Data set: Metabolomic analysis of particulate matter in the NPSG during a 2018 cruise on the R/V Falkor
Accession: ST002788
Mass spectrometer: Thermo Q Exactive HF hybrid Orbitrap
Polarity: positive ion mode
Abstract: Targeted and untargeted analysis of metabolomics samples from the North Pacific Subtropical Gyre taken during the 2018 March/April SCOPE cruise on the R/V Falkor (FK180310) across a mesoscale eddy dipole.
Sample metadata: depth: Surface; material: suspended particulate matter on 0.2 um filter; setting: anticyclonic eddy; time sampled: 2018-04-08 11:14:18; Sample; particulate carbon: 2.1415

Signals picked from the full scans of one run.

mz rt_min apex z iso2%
218.955 20.45 8.0e4 - -
138.066 20.45 3.0e4 - -
434.869 20.46 3.6e4 - -
417.872 20.49 3.1e4 - -
95.049 20.53 6.5e4 - -
550.811 20.53 3.4e4 - -
299.149 20.53 2.8e4 - -
539.816 20.54 2.8e4 - -
136.112 20.57 3.9e4 - -
80.980 20.59 1.7e5 - -
98.991 20.59 1.1e5 - -
244.935 20.60 1.8e5 - -
95.050 20.60 7.6e4 - -
177.055 20.60 4.2e4 - -
720.756 20.60 3.4e4 - -
150.001 20.62 5.3e4 - -
165.031 20.62 5.1e4 - -
310.906 20.62 3.1e4 - -
260.913 20.63 1.0e5 - -
78.956 20.63 6.8e4 - -
288.924 20.63 4.6e4 - -
249.185 20.63 4.2e4 - -
417.872 20.63 3.8e4 - -
297.131 20.63 3.6e4 - -
284.927 20.66 2.0e5 - -
614.795 20.66 7.4e4 - -
326.884 20.66 6.3e4 - -
97.040 20.66 5.3e4 - -
351.900 20.66 4.8e4 - -
91.543 20.66 3.8e4 - -
138.983 20.68 5.1e4 - -
136.022 20.68 4.8e4 - -
136.105 20.69 4.9e4 - -
129.332 20.71 1.4e5 - -
348.878 20.71 6.2e4 - -
164.034 20.71 5.1e4 - -
352.896 20.71 4.9e4 - -
416.871 20.72 1.4e5 - -
165.012 20.72 1.1e5 - -
103.051 20.72 8.6e4 - -
313.163 20.72 6.9e4 - -
295.152 20.72 5.1e4 - -
163.996 20.72 4.9e4 - -
392.855 20.72 4.6e4 - -
212.033 20.72 4.2e4 - -
89.108 20.72 3.4e4 - -
242.914 20.74 2.3e5 - -
121.966 20.74 1.4e5 - -
327.142 20.74 6.7e4 - -
229.950 20.75 1.2e5 - -
184.920 20.75 6.8e4 - -
180.940 20.75 5.8e4 - -
350.899 20.77 1.6e5 - -
286.925 20.77 9.1e4 - -
152.128 20.77 8.3e4 - -
83.536 20.77 6.6e4 - -
269.137 20.78 9.1e4 - -
418.847 20.78 8.6e4 - -
141.001 20.78 8.3e4 - -
253.917 20.78 6.9e4 - -
311.147 20.78 6.6e4 - -
118.123 20.78 6.6e4 - -
260.150 20.78 6.4e4 - -
166.144 20.78 5.9e4 - -
123.965 20.78 5.4e4 - -
300.904 20.78 4.4e4 - -
333.902 20.80 1.1e5 - -
148.967 20.80 7.5e4 - -
376.878 20.80 5.2e4 - -
72.081 20.81 1.9e5 - -
116.071 20.81 1.4e5 - -
251.126 20.81 5.3e4 - -
163.978 20.83 1.1e5 - -
84.056 20.83 1.1e5 - -
334.898 20.83 1.0e5 - -
188.948 20.83 7.4e4 - -
602.348 20.83 5.9e4 - -
241.106 20.83 3.7e4 - -
637.782 20.84 1.5e5 - -
677.774 20.84 5.5e4 - -
294.952 20.86 2.2e5 - -
227.971 20.86 1.0e5 - -
283.115 20.86 1.0e5 - -
128.817 20.86 1.0e5 - -
267.121 20.86 8.3e4 - -
271.115 20.86 8.3e4 - -
189.957 20.86 8.2e4 - -
160.965 20.87 2.3e5 - -
129.062 20.87 1.6e5 - -
327.141 20.87 8.7e4 - -
209.942 20.87 7.8e4 - -
341.158 20.87 7.6e4 - -
356.856 20.87 6.8e4 - -
442.863 20.89 2.0e5 - -
234.077 20.89 1.1e5 - -
294.874 20.89 1.0e5 - -
438.865 20.90 1.5e5 - -
128.876 20.90 1.4e5 - -
254.914 20.90 9.4e4 - -
506.835 20.90 9.2e4 - -
80.948 20.92 1.1e5 - -
113.071 20.92 8.8e4 - -
90.526 20.92 8.5e4 - -
214.939 20.93 1.9e5 - -
125.082 20.93 1.3e5 - -
352.876 20.93 1.1e5 - -
216.086 20.93 1.1e5 - -
102.975 20.93 1.1e5 - -
211.094 20.93 1.0e5 - -
60.056 20.95 1.4e5 - -
186.912 20.95 1.2e5 - -
382.867 20.96 1.8e5 - -
454.843 20.96 1.6e5 - -
360.897 20.96 8.3e4 - -
275.940 20.98 1.4e5 - -
426.851 20.98 9.0e4 - -
334.865 20.99 2.4e5 - -
237.110 20.99 1.6e5 - -
89.060 20.99 8.9e4 - -
155.107 20.99 8.2e4 - -
398.841 21.01 1.4e5 - -
215.128 21.01 8.5e4 - -
647.779 21.02 1.1e5 - -
236.072 21.02 1.1e5 - -
112.076 21.02 1.0e5 - -
761.797 21.02 9.7e4 - -
652.759 21.04 1.2e5 - -
790.321 21.04 1.2e5 - -
106.087 21.04 6.8e4 - -
750.304 21.05 1.5e5 - -
586.786 21.05 1.5e5 - -
638.778 21.05 1.3e5 - -
602.850 21.05 1.3e5 - -
792.294 21.05 1.3e5 - -
226.905 21.05 1.3e5 - -
514.834 21.05 1.2e5 - -
421.871 21.05 1.1e5 - -
80.948 21.05 6.9e4 - -
266.929 21.07 2.1e5 - -
254.932 21.07 1.9e5 - -
571.348 21.07 1.4e5 - -
315.907 21.07 1.3e5 - -
84.964 21.07 1.2e5 - -
697.821 21.07 1.0e5 - -
334.898 21.07 1.0e5 - -
311.146 21.07 8.6e4 - -
359.894 21.07 7.3e4 - -
885.295 21.08 1.6e5 - -
544.829 21.08 1.3e5 - -
83.536 21.08 1.1e5 - -
805.758 21.08 1.0e5 - -
352.876 21.08 1.0e5 - -
613.840 21.10 1.7e5 - -
360.923 21.10 1.2e5 - -
183.102 21.10 1.1e5 - -
835.756 21.11 1.2e5 - -
212.033 21.11 1.1e5 - -
129.031 21.13 2.0e5 - -
455.846 21.13 1.7e5 - -
128.817 21.13 1.1e5 - -
85.077 21.13 6.1e4 - -
61.975 21.14 9.7e4 - -
532.814 21.16 2.3e5 - -
748.833 21.16 1.8e5 - -
425.853 21.16 1.6e5 - -
128.877 21.16 1.2e5 - -
360.897 21.16 1.1e5 - -
113.071 21.16 9.4e4 - -
480.822 21.17 1.9e5 - -
139.095 21.17 1.0e5 - -
283.115 21.17 1.0e5 - -
181.170 21.17 9.1e4 - -
624.330 21.19 2.3e5 - -
571.811 21.19 1.8e5 - -
426.851 21.19 1.3e5 - -
678.816 21.19 1.3e5 - -
604.318 21.19 1.2e5 - -
129.089 21.19 9.1e4 - -
128.845 21.20 1.9e5 - -
248.931 21.20 1.8e5 - -
253.105 21.20 1.7e5 - -
421.871 21.20 1.5e5 - -
253.932 21.20 1.2e5 - -
111.040 21.20 1.2e5 - -
90.526 21.20 1.1e5 - -
467.849 21.22 1.3e5 - -
73.532 21.22 1.2e5 - -
129.062 21.23 2.3e5 - -
94.547 21.23 2.2e5 - -
560.358 21.23 1.8e5 - -
531.835 21.23 1.5e5 - -
94.546 21.25 2.3e5 - -
664.850 21.25 1.4e5 - -
514.834 21.25 1.0e5 - -
506.874 21.26 1.7e5 - -
562.329 21.26 1.1e5 - -
342.898 21.28 2.3e5 - -
876.276 21.28 1.8e5 - -
792.294 21.28 1.7e5 - -
688.304 21.28 1.6e5 - -
